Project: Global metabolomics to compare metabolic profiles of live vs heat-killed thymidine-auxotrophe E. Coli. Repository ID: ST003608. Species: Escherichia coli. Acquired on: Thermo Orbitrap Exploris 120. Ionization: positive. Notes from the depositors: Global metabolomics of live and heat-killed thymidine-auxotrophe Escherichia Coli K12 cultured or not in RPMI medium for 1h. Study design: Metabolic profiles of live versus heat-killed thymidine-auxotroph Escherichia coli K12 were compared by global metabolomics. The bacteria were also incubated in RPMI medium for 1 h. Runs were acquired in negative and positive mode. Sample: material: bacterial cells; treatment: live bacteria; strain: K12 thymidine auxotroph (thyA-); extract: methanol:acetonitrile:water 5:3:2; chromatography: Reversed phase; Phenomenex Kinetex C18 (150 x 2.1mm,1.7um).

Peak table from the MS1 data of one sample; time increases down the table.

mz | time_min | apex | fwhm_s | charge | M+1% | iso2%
148.977 | 4.50 | 2.4e5 | 15 | - | - | -
83.038 | 4.50 | 7.5e4 | 14 | - | - | -
96.961 | 4.50 | 5.3e4 | 15 | - | - | -
115.075 | 4.50 | 3.9e4 | 2 | - | - | -
87.004 | 4.51 | 9.5e5 | 4 | - | - | -
141.114 | 4.51 | 6.0e5 | 2 | - | - | -
126.987 | 4.51 | 3.6e4 | 8 | - | - | -
118.528 | 4.51 | 7.6e5 | 4 | - | - | -
119.536 | 4.51 | 6.5e5 | 6 | - | - | -
88.004 | 4.51 | 3.6e4 | 8 | - | - | -
91.542 | 4.51 | 3.5e4 | 4 | - | - | -
186.956 | 4.52 | 7.6e5 | 4 | - | - | -
161.970 | 4.52 | 6.8e4 | 2 | - | - | -
78.500 | 4.52 | 4.9e4 | 4 | - | - | -
100.510 | 4.53 | 8.4e5 | 2 | - | - | -
115.964 | 4.53 | 1.7e5 | 2 | - | - | -
88.509 | 4.54 | 8.0e5 | 3 | - | - | -
91.505 | 4.54 | 2.0e5 | 7 | - | - | -
149.956 | 4.54 | 3.3e4 | 4 | - | - | -
119.029 | 4.54 | 8.9e4 | 2 | - | - | -
171.993 | 4.55 | 3.9e5 | 7 | - | - | -
67.996 | 4.55 | 4.0e4 | 11 | - | - | -
118.528 | 4.55 | 7.6e5 | 6 | - | - | -
141.114 | 4.55 | 5.7e5 | 1 | - | - | -
68.993 | 4.55 | 5.6e5 | 4 | - | - | -
109.023 | 4.55 | 4.8e5 | 2 | - | - | -
115.964 | 4.55 | 1.6e5 | 2 | - | - | -
161.969 | 4.55 | 6.9e4 | 1 | - | - | -
112.018 | 4.56 | 7.6e5 | 3 | - | - | -
90.507 | 4.56 | 5.1e5 | 7 | - | - | -
101.012 | 4.56 | 5.5e4 | 2 | - | - | -
100.510 | 4.56 | 8.8e5 | 2 | - | - | -
120.037 | 4.57 | 5.8e4 | 1 | - | - | -
184.986 | 4.57 | 4.3e5 | 9 | - | - | -
112.520 | 4.57 | 7.3e4 | 1 | - | - | -
187.960 | 4.57 | 3.5e4 | 11 | - | - | -
158.003 | 4.58 | 3.3e5 | 3 | - | - | -
181.996 | 4.58 | 9.7e4 | 6 | - | - | -
91.009 | 4.58 | 3.8e4 | 9 | - | - | -
202.012 | 4.58 | 3.3e4 | 4 | - | - | -
112.520 | 4.59 | 6.9e4 | 3 | - | - | -
143.959 | 4.59 | 5.8e4 | 1 | - | - | -
87.004 | 4.60 | 1.0e6 | 7 | - | - | -
119.536 | 4.60 | 5.5e5 | 4 | - | - | -
82.537 | 4.60 | 4.6e5 | 3 | - | - | -
120.037 | 4.60 | 6.3e4 | 3 | - | - | -
87.506 | 4.60 | 4.1e4 | 7 | - | - | -
186.956 | 4.60 | 6.8e5 | 2 | - | - | -
112.018 | 4.60 | 6.5e5 | 2 | - | - | -
90.507 | 4.60 | 5.0e5 | 4 | - | - | -
100.014 | 4.60 | 1.5e5 | 11 | - | - | -
143.959 | 4.60 | 6.7e4 | 2 | - | - | -
101.012 | 4.61 | 6.7e4 | 6 | - | - | -
131.974 | 4.61 | 6.9e5 | 11 | - | - | -
182.980 | 4.61 | 3.4e4 | 6 | - | - | -
97.969 | 4.62 | 3.5e4 | 4 | - | - | -
141.114 | 4.63 | 6.2e5 | 6 | - | - | -
115.964 | 4.63 | 1.3e5 | 1 | - | - | -
161.970 | 4.63 | 6.6e4 | 7 | - | - | -
118.528 | 4.63 | 6.3e5 | 2 | - | - | -
101.010 | 4.63 | 5.1e4 | 4 | - | - | -
87.004 | 4.64 | 9.8e5 | 3 | - | - | -
181.996 | 4.64 | 8.9e4 | 6 | - | - | -
186.956 | 4.64 | 6.5e5 | 5 | - | - | -
82.537 | 4.64 | 5.1e5 | 2 | - | - | -
112.520 | 4.64 | 7.1e4 | 3 | - | - | -
97.515 | 4.65 | 1.2e6 | 2 | - | - | -
81.521 | 4.65 | 7.3e5 | 4 | - | - | -
158.003 | 4.65 | 3.5e5 | 2 | 1 | 5 | -
143.959 | 4.65 | 6.8e4 | 3 | - | - | -
288.893 | 4.65 | 3.3e4 | 6 | - | - | -
68.994 | 4.67 | 4.9e5 | 4 | - | - | -
70.013 | 4.67 | 2.2e5 | 18 | - | - | -
87.004 | 4.68 | 9.8e5 | 1 | - | - | -
118.528 | 4.68 | 6.1e5 | 6 | - | - | -
79.018 | 4.68 | 3.3e5 | 14 | - | - | -
156.991 | 4.68 | 8.8e4 | 1 | - | - | -
120.037 | 4.68 | 5.4e4 | 7 | - | - | -
77.999 | 4.69 | 7.3e5 | 3 | - | - | -
119.030 | 4.69 | 6.7e4 | 6 | - | - | -
97.515 | 4.69 | 1.1e6 | 2 | - | - | -
141.114 | 4.69 | 6.2e5 | 3 | - | - | -
115.964 | 4.69 | 1.3e5 | 1 | - | - | -
101.012 | 4.69 | 6.1e4 | 2 | - | - | -
112.520 | 4.69 | 5.6e4 | 1 | - | - | -
78.500 | 4.69 | 3.8e4 | 4 | - | - | -
83.039 | 4.69 | 3.3e4 | 7 | - | - | -
100.510 | 4.70 | 7.3e5 | 2 | - | - | -
68.994 | 4.70 | 4.4e5 | 3 | - | - | -
90.507 | 4.70 | 5.1e5 | 4 | - | - | -
158.003 | 4.70 | 3.2e5 | 6 | - | - | -
97.515 | 4.71 | 1.1e6 | 4 | - | - | -
100.510 | 4.71 | 8.3e5 | 2 | - | - | -
176.972 | 4.71 | 4.1e5 | 12 | - | - | -
69.994 | 4.71 | 3.6e4 | 4 | - | - | -
87.004 | 4.71 | 9.8e5 | 13 | - | - | -
87.506 | 4.72 | 4.0e4 | 3 | - | - | -
202.078 | 4.72 | 9.5e5 | 5 | - | - | -
143.959 | 4.72 | 6.1e4 | 7 | - | - | -
99.014 | 4.73 | 1.1e6 | 1 | - | - | -
141.114 | 4.73 | 6.6e5 | 5 | - | - | -
115.964 | 4.73 | 1.3e5 | 2 | - | - | -
202.078 | 4.74 | 9.0e5 | 2 | - | - | -
119.029 | 4.74 | 6.4e4 | 3 | - | - | -
101.012 | 4.74 | 5.2e4 | 2 | - | - | -
186.956 | 4.74 | 5.9e5 | 4 | - | - | -
70.012 | 4.74 | 2.1e5 | 4 | - | - | -
181.996 | 4.74 | 7.1e4 | 5 | - | - | -
112.520 | 4.74 | 5.6e4 | 3 | - | - | -
156.991 | 4.75 | 9.4e4 | 4 | - | - | -
68.994 | 4.76 | 3.8e5 | 3 | - | - | -
101.012 | 4.76 | 5.1e4 | 2 | - | - | -
202.078 | 4.76 | 9.5e5 | 3 | - | - | -
94.546 | 4.76 | 3.3e4 | 5 | - | - | -
81.521 | 4.77 | 6.7e5 | 5 | - | - | -
115.964 | 4.77 | 1.2e5 | 2 | - | - | -
101.012 | 4.78 | 4.4e4 | 3 | - | - | -
90.507 | 4.79 | 4.0e5 | 3 | - | - | -
115.964 | 4.80 | 1.0e5 | 1 | - | - | -
143.959 | 4.80 | 6.6e4 | 2 | - | - | -
141.114 | 4.80 | 6.9e5 | 4 | - | - | -
131.974 | 4.81 | 6.0e5 | 3 | - | - | -
202.078 | 4.81 | 9.8e5 | 1 | - | - | -
158.003 | 4.81 | 2.7e5 | 2 | - | - | -
119.536 | 4.82 | 4.3e5 | 2 | - | - | -
90.507 | 4.82 | 3.2e5 | 1 | - | - | -
118.528 | 4.82 | 5.2e5 | 7 | - | - | -
81.521 | 4.83 | 6.1e5 | 4 | - | - | -
181.996 | 4.83 | 7.9e4 | 4 | - | - | -
68.993 | 4.83 | 3.9e5 | 8 | - | - | -
119.029 | 4.83 | 5.5e4 | 5 | - | - | -
131.974 | 4.83 | 5.5e5 | 1 | - | - | -
91.505 | 4.83 | 1.4e5 | 4 | - | - | -
90.507 | 4.84 | 3.2e5 | 2 | - | - | -
70.013 | 4.84 | 2.4e5 | 8 | - | - | -
143.959 | 4.84 | 5.3e4 | 1 | - | - | -
120.037 | 4.84 | 5.1e4 | 5 | - | - | -
101.012 | 4.84 | 4.7e4 | 3 | - | - | -
115.076 | 4.84 | 5.0e4 | 28 | - | - | -
119.536 | 4.85 | 4.5e5 | 4 | - | - | -
87.506 | 4.85 | 3.8e4 | 3 | - | - | -
131.974 | 4.86 | 5.1e5 | 2 | - | - | -
158.003 | 4.86 | 2.8e5 | 6 | - | - | -
112.520 | 4.86 | 3.9e4 | 3 | - | - | -
186.956 | 4.86 | 5.5e5 | 2 | - | - | -
111.021 | 4.87 | 9.6e5 | 2 | - | - | -
105.520 | 4.87 | 4.5e4 | 10 | - | - | -
90.507 | 4.87 | 4.0e5 | 4 | - | - | -
101.012 | 4.88 | 4.4e4 | 1 | - | - | -
79.018 | 4.89 | 3.7e5 | 12 | - | - | -
202.078 | 4.89 | 9.3e5 | 3 | - | - | -
119.536 | 4.90 | 3.8e5 | 2 | - | - | -
186.956 | 4.91 | 4.9e5 | 3 | - | - | -
176.972 | 4.91 | 3.3e5 | 1 | 1 | 5 | -
112.520 | 4.91 | 4.2e4 | 5 | - | - | -
97.515 | 4.92 | 9.1e5 | 2 | - | - | -
81.521 | 4.92 | 6.7e5 | 4 | - | - | -
143.959 | 4.92 | 6.0e4 | 8 | - | - | -
100.041 | 4.92 | 3.3e4 | 6 | - | - | -
202.078 | 4.93 | 9.1e5 | 5 | - | - | -
131.974 | 4.93 | 5.4e5 | 8 | - | - | -
195.993 | 4.93 | 2.5e5 | 3 | - | - | -
101.012 | 4.93 | 3.9e4 | 2 | - | - | -
111.021 | 4.93 | 9.3e5 | 1 | - | - | -
100.510 | 4.93 | 6.6e5 | 2 | - | - | -
99.014 | 4.94 | 9.8e5 | 1 | - | - | -
186.956 | 4.94 | 4.8e5 | 2 | - | - | -
119.030 | 4.94 | 5.8e4 | 2 | - | - | -
87.004 | 4.95 | 8.5e5 | 5 | - | - | -
176.972 | 4.95 | 3.6e5 | 2 | - | - | -
101.012 | 4.95 | 4.5e4 | 2 | - | - | -
118.528 | 4.95 | 4.9e5 | 4 | - | - | -
141.114 | 4.96 | 6.7e5 | 4 | - | - | -
68.993 | 4.96 | 3.2e5 | 2 | - | - | -
97.515 | 4.97 | 8.5e5 | 3 | - | - | -
102.034 | 5.00 | 3.5e5 | 1 | - | - | -
